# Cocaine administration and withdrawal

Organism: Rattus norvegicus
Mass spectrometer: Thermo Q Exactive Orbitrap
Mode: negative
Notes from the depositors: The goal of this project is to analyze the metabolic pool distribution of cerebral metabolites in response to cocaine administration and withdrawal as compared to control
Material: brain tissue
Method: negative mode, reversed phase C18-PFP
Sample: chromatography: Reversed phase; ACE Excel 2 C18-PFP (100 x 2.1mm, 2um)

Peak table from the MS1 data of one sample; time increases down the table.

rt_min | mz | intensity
4.55 | 444.3 | 3.2e4
4.55 | 268.0 | 9.0e3
4.55 | 466.3 | 7.1e3
4.56 | 761.2 | 1.2e4
4.56 | 341.2 | 1.1e4
4.56 | 228.5 | 7.2e3
4.56 | 607.4 | 6.1e3
4.56 | 736.5 | 1.3e4
4.56 | 952.1 | 1.3e4
4.56 | 436.2 | 8.8e3
4.57 | 174.2 | 7.6e3
4.58 | 246.1 | 3.3e4
4.58 | 211.1 | 2.1e4
4.58 | 215.2 | 1.1e4
4.58 | 505.3 | 7.4e3
4.59 | 403.2 | 1.0e4
4.59 | 997.6 | 9.0e3
4.59 | 212.1 | 6.0e3
4.60 | 307.2 | 8.7e3
4.60 | 337.3 | 7.6e3
4.60 | 476.3 | 7.4e3
4.61 | 157.1 | 4.7e4
4.61 | 401.0 | 1.0e4
4.62 | 262.2 | 8.4e3
4.62 | 419.0 | 8.0e3
4.62 | 497.3 | 6.9e3
4.63 | 278.2 | 1.7e4
4.63 | 329.3 | 6.0e3
4.63 | 881.1 | 5.8e3
4.63 | 407.3 | 5.7e3
4.63 | 239.2 | 3.7e4
4.63 | 621.5 | 2.7e4
4.63 | 291.2 | 9.4e3
4.63 | 187.1 | 8.6e3
4.64 | 226.1 | 6.2e3
4.65 | 463.4 | 9.2e3
4.65 | 421.1 | 8.9e3
4.65 | 586.2 | 6.4e3
4.65 | 653.3 | 6.0e3
4.66 | 377.0 | 3.9e4
4.66 | 586.9 | 3.0e4
4.66 | 398.9 | 1.8e4
4.66 | 609.3 | 1.6e4
4.66 | 338.2 | 9.4e3
4.66 | 649.1 | 9.0e3
4.66 | 627.2 | 8.8e3
4.66 | 227.2 | 8.6e3
4.66 | 780.6 | 8.4e3
4.66 | 111.1 | 7.6e3
4.66 | 631.1 | 6.7e3
4.66 | 236.2 | 6.7e3
4.66 | 610.1 | 6.4e3
4.66 | 632.3 | 6.0e3
4.66 | 987.6 | 5.6e3
4.66 | 299.3 | 2.4e4
4.66 | 439.2 | 1.6e4
4.66 | 667.3 | 1.3e4
4.66 | 689.3 | 1.0e4
4.66 | 671.2 | 8.7e3
4.66 | 626.7 | 8.1e3
4.66 | 493.1 | 6.6e3
4.66 | 373.2 | 6.5e3
4.66 | 457.2 | 5.9e3
4.66 | 605.3 | 5.7e3
4.67 | 417.1 | 2.6e4
4.67 | 522.7 | 1.3e4
4.67 | 416.4 | 7.7e3
4.67 | 795.4 | 6.9e3
4.67 | 645.2 | 6.0e3
4.68 | 375.1 | 8.1e3
4.68 | 405.3 | 7.7e3
4.69 | 414.3 | 6.7e3
4.69 | 974.5 | 9.6e3
4.70 | 845.9 | 6.3e3
4.71 | 335.2 | 4.9e4
4.72 | 364.2 | 4.4e4
4.72 | 167.0 | 1.1e4
4.72 | 382.2 | 9.2e3
4.72 | 250.4 | 8.1e3
4.72 | 448.1 | 7.7e3
4.72 | 492.1 | 6.8e3
4.73 | 357.3 | 1.2e4
4.73 | 441.1 | 8.3e3
4.73 | 315.2 | 2.0e4
4.73 | 271.2 | 6.3e3
4.75 | 438.3 | 6.3e3
4.75 | 395.3 | 6.0e3
4.76 | 301.2 | 1.7e4
4.76 | 272.9 | 8.8e3
4.76 | 401.0 | 8.1e3
4.76 | 440.4 | 7.5e3
4.77 | 356.7 | 1.4e4
4.77 | 250.8 | 1.1e4
4.78 | 867.0 | 8.7e3
4.79 | 425.2 | 1.7e4
4.79 | 356.3 | 1.6e4
4.79 | 213.2 | 1.4e4
4.79 | 193.1 | 6.5e3
4.80 | 363.0 | 1.6e4
4.80 | 309.2 | 7.9e3
4.80 | 978.6 | 7.6e3
4.80 | 359.3 | 3.8e4
4.80 | 972.5 | 1.1e4
4.80 | 502.4 | 1.1e4
4.80 | 349.2 | 8.0e3
4.80 | 350.3 | 6.7e3
4.80 | 179.1 | 6.4e3
4.81 | 374.3 | 4.2e4
4.81 | 227.1 | 2.0e4
4.81 | 384.0 | 1.8e4
4.81 | 502.2 | 1.1e4
4.81 | 355.1 | 6.9e3
4.81 | 351.3 | 6.0e3
4.81 | 340.3 | 5.8e3
4.82 | 527.6 | 8.8e3
4.82 | 348.3 | 7.5e3
4.82 | 867.5 | 6.5e3
4.83 | 505.9 | 2.3e4
4.83 | 317.2 | 2.2e4
4.83 | 294.1 | 1.8e4
4.83 | 209.2 | 8.1e3
4.83 | 881.7 | 7.4e3
4.83 | 952.1 | 6.8e3
4.83 | 527.0 | 6.4e3
4.83 | 471.3 | 5.9e3
4.83 | 405.3 | 1.4e4
4.83 | 402.2 | 1.0e4
4.83 | 406.3 | 6.6e3
4.83 | 295.2 | 6.3e3
4.83 | 973.8 | 6.2e3
4.84 | 344.5 | 2.5e4
4.84 | 345.4 | 2.5e4
4.84 | 260.2 | 2.0e4
4.84 | 343.5 | 1.9e4
4.84 | 342.4 | 1.5e4
4.84 | 861.6 | 1.1e4
4.84 | 334.6 | 8.2e3
4.84 | 341.4 | 7.3e3
4.84 | 892.7 | 6.6e3
4.84 | 865.8 | 6.2e3
4.84 | 356.6 | 5.7e3
4.85 | 999.8 | 3.5e4
4.85 | 285.3 | 7.2e3
4.85 | 316.2 | 6.8e3
4.86 | 693.2 | 8.2e3
4.86 | 441.1 | 6.8e3
4.86 | 452.3 | 5.7e3
4.87 | 156.2 | 4.0e4
4.87 | 213.1 | 3.7e4
4.87 | 335.2 | 3.2e4
4.87 | 453.4 | 1.3e4
4.87 | 388.3 | 1.1e4
4.87 | 325.3 | 1.1e4
4.87 | 419.1 | 9.7e3
4.87 | 441.4 | 7.1e3
4.87 | 392.3 | 6.0e3
4.87 | 524.5 | 5.9e3
4.87 | 337.3 | 1.5e4
4.87 | 915.1 | 8.4e3
4.87 | 418.6 | 6.7e3
4.87 | 687.3 | 5.8e3
4.88 | 455.4 | 3.3e4
4.88 | 287.2 | 3.1e4
4.88 | 180.2 | 9.3e3
4.88 | 477.3 | 8.8e3
4.88 | 239.2 | 7.4e3
4.88 | 489.2 | 6.5e3
4.88 | 512.3 | 5.9e3
4.89 | 481.1 | 1.1e4
4.89 | 386.4 | 9.0e3
4.89 | 383.3 | 9.0e3
4.90 | 397.3 | 4.5e4
4.90 | 396.5 | 1.0e4
4.90 | 491.4 | 9.1e3
4.90 | 395.3 | 7.6e3
4.90 | 503.2 | 6.5e3
4.90 | 944.8 | 6.2e3
4.90 | 237.1 | 6.0e3
4.90 | 229.1 | 2.1e4
4.90 | 298.3 | 1.3e4
4.90 | 236.0 | 1.1e4
4.90 | 965.1 | 9.2e3
4.90 | 301.1 | 8.8e3
4.90 | 187.1 | 5.8e3
4.90 | 515.3 | 5.7e3
4.91 | 381.2 | 2.6e4
4.91 | 382.2 | 1.5e4
4.91 | 303.1 | 9.6e3
4.91 | 121.0 | 8.6e3
4.91 | 257.2 | 7.4e3
4.91 | 677.1 | 6.8e3
4.91 | 307.2 | 6.6e3
4.91 | 282.2 | 6.3e3
4.92 | 260.1 | 4.0e4
4.92 | 433.3 | 9.4e3
4.92 | 776.5 | 8.4e3
4.92 | 352.4 | 6.0e3
4.92 | 311.3 | 4.2e4
4.92 | 183.1 | 1.8e4
4.92 | 449.1 | 1.0e4
4.92 | 483.2 | 7.7e3
4.92 | 882.9 | 7.3e3
4.93 | 535.5 | 1.5e4
4.93 | 227.2 | 1.2e4
4.93 | 325.1 | 1.0e4
4.93 | 403.3 | 8.9e3
4.93 | 505.3 | 8.8e3
4.93 | 360.3 | 6.0e3
4.94 | 376.3 | 4.4e4
4.94 | 431.3 | 7.8e3
4.94 | 297.2 | 7.7e3
4.95 | 335.2 | 2.4e4
4.95 | 315.2 | 2.0e4
4.95 | 341.3 | 1.3e4
4.95 | 444.3 | 7.4e3
4.95 | 372.3 | 6.6e3
4.95 | 250.2 | 2.3e4
4.95 | 309.2 | 2.0e4
4.95 | 253.2 | 1.8e4
4.95 | 487.2 | 6.1e3
4.95 | 254.3 | 5.6e3
4.96 | 319.3 | 2.6e4
4.96 | 408.2 | 7.4e3
4.96 | 371.2 | 7.0e3
4.97 | 339.3 | 2.0e4
4.97 | 399.2 | 1.8e4
4.97 | 457.3 | 8.4e3
4.97 | 786.9 | 6.2e3
4.97 | 358.2 | 6.0e3
4.98 | 449.2 | 2.6e4
4.98 | 400.3 | 1.3e4
4.98 | 207.0 | 9.9e3
4.98 | 380.3 | 9.5e3
4.98 | 314.4 | 8.6e3
4.98 | 344.3 | 8.1e3
4.98 | 389.2 | 7.9e3
4.98 | 891.2 | 6.7e3
4.99 | 277.2 | 1.5e4
4.99 | 519.2 | 1.4e4
4.99 | 602.3 | 1.2e4
4.99 | 474.3 | 9.5e3
4.99 | 454.4 | 7.9e3
4.99 | 625.3 | 6.4e3
4.99 | 890.6 | 5.9e3
4.99 | 368.3 | 5.8e3
4.99 | 497.2 | 4.0e4
4.99 | 195.1 | 2.5e4
4.99 | 248.2 | 2.5e4
4.99 | 536.4 | 2.3e4
4.99 | 475.4 | 1.9e4
4.99 | 325.3 | 1.7e4
4.99 | 519.3 | 1.6e4
4.99 | 703.6 | 8.1e3
4.99 | 386.3 | 7.8e3
4.99 | 952.3 | 7.5e3
4.99 | 558.5 | 6.4e3
4.99 | 488.3 | 6.3e3
4.99 | 911.5 | 6.2e3
4.99 | 979.3 | 6.2e3
4.99 | 264.6 | 5.7e3
5.00 | 422.2 | 5.1e4
5.00 | 464.4 | 3.6e4
5.00 | 343.4 | 2.0e4
5.00 | 287.2 | 9.1e3
5.00 | 433.3 | 8.2e3
5.00 | 486.4 | 7.3e3
5.00 | 996.3 | 5.9e3
5.01 | 990.9 | 1.1e4
5.01 | 418.4 | 6.5e3
5.01 | 598.2 | 5.7e3
5.02 | 943.4 | 3.1e4
5.02 | 921.1 | 2.9e4
5.02 | 429.3 | 2.2e4
5.02 | 859.5 | 2.2e4
5.02 | 513.1 | 1.8e4
5.02 | 378.2 | 1.7e4
5.02 | 903.3 | 1.6e4
5.02 | 453.1 | 1.4e4
5.02 | 553.2 | 1.0e4
5.02 | 443.3 | 9.8e3
5.02 | 965.4 | 8.9e3
5.02 | 597.1 | 8.7e3
5.02 | 949.3 | 8.6e3
5.02 | 873.1 | 8.4e3
5.02 | 988.4 | 8.2e3
5.02 | 895.4 | 7.8e3
5.02 | 524.2 | 7.3e3
5.02 | 467.3 | 6.0e3
5.02 | 819.5 | 5.6e3
5.02 | 257.3 | 3.4e4
5.02 | 239.2 | 2.7e4
5.02 | 539.0 | 2.5e4
5.02 | 557.1 | 1.0e4
5.02 | 473.1 | 9.7e3
5.02 | 619.1 | 8.7e3
5.02 | 330.3 | 8.0e3
5.02 | 902.5 | 7.7e3
5.02 | 967.6 | 7.2e3
5.02 | 999.7 | 7.2e3
5.02 | 931.6 | 6.8e3
5.02 | 210.2 | 6.2e3
5.02 | 858.7 | 6.1e3
5.02 | 601.1 | 6.1e3
5.02 | 739.6 | 5.7e3
5.03 | 267.2 | 4.3e4
5.03 | 447.2 | 2.9e4
5.03 | 313.3 | 2.4e4
5.03 | 215.2 | 2.1e4
5.03 | 211.2 | 2.0e4
5.03 | 292.2 | 1.5e4
5.03 | 995.5 | 1.3e4
5.03 | 217.3 | 1.1e4
5.03 | 532.2 | 7.2e3
5.04 | 227.3 | 3.5e4
5.04 | 235.2 | 3.1e4
5.04 | 449.2 | 3.1e4
5.04 | 341.3 | 2.8e4
5.04 | 299.0 | 2.5e4
5.04 | 285.1 | 2.2e4
5.04 | 845.8 | 1.3e4
5.04 | 127.1 | 9.9e3
5.04 | 643.3 | 9.8e3
5.04 | 373.1 | 8.5e3
5.04 | 878.3 | 6.7e3
5.04 | 890.1 | 6.6e3
5.04 | 530.4 | 6.2e3
5.04 | 781.0 | 6.0e3
5.05 | 607.4 | 2.7e4
5.05 | 266.3 | 9.3e3
5.05 | 451.3 | 8.5e3
5.05 | 531.4 | 7.9e3
5.05 | 460.2 | 6.2e3
5.05 | 454.5 | 5.8e3
5.05 | 651.2 | 5.7e3
5.05 | 945.5 | 3.1e4
5.05 | 967.1 | 1.6e4
5.05 | 537.2 | 1.1e4
5.05 | 393.1 | 9.6e3
5.05 | 637.4 | 8.4e3
5.05 | 948.7 | 7.4e3
5.05 | 574.3 | 6.9e3
5.05 | 634.3 | 6.9e3
5.05 | 605.3 | 6.0e3
5.06 | 971.6 | 1.5e4
5.06 | 353.1 | 1.3e4
5.06 | 230.2 | 1.2e4
5.06 | 925.3 | 9.9e3
5.06 | 334.4 | 6.5e3
5.07 | 293.2 | 4.5e4
5.07 | 316.2 | 4.1e4
5.07 | 206.3 | 1.1e4
5.07 | 923.5 | 9.8e3
5.07 | 993.2 | 8.4e3
5.07 | 459.3 | 7.3e3
5.07 | 721.2 | 6.9e3
5.07 | 435.3 | 6.7e3
5.07 | 560.5 | 6.6e3
5.07 | 811.5 | 6.1e3
5.07 | 807.0 | 5.8e3
5.07 | 671.4 | 5.7e3
5.07 | 657.2 | 1.7e4
5.07 | 413.3 | 1.4e4
5.07 | 679.3 | 9.6e3
5.07 | 832.2 | 7.5e3
5.07 | 362.3 | 6.2e3
5.07 | 504.4 | 6.0e3
5.08 | 194.0 | 4.0e4
5.08 | 185.1 | 2.8e4
5.08 | 233.2 | 1.4e4
5.08 | 291.2 | 1.4e4
5.08 | 361.2 | 1.3e4
5.08 | 801.2 | 1.1e4
5.08 | 524.7 | 1.1e4
5.08 | 462.3 | 1.1e4
5.08 | 385.4 | 1.0e4
5.08 | 149.1 | 1.0e4
5.08 | 953.7 | 9.6e3
5.08 | 205.2 | 8.4e3
5.08 | 741.6 | 6.9e3
5.08 | 639.3 | 6.4e3
5.08 | 745.3 | 6.3e3
5.08 | 958.7 | 5.9e3
5.09 | 462.9 | 2.7e4
5.09 | 633.2 | 9.2e3
5.09 | 928.0 | 8.1e3
5.09 | 821.5 | 7.2e3
5.09 | 419.2 | 6.7e3
5.09 | 784.6 | 4.5e4
5.09 | 868.8 | 4.3e4
5.09 | 209.2 | 2.5e4
5.09 | 479.1 | 1.8e4
5.09 | 786.9 | 1.4e4
5.09 | 355.2 | 9.7e3
5.09 | 866.2 | 9.2e3
5.09 | 497.3 | 8.8e3
5.09 | 883.4 | 7.9e3
5.09 | 948.2 | 6.5e3
5.09 | 559.4 | 6.4e3
5.10 | 868.1 | 2.0e4
5.10 | 816.2 | 1.5e4
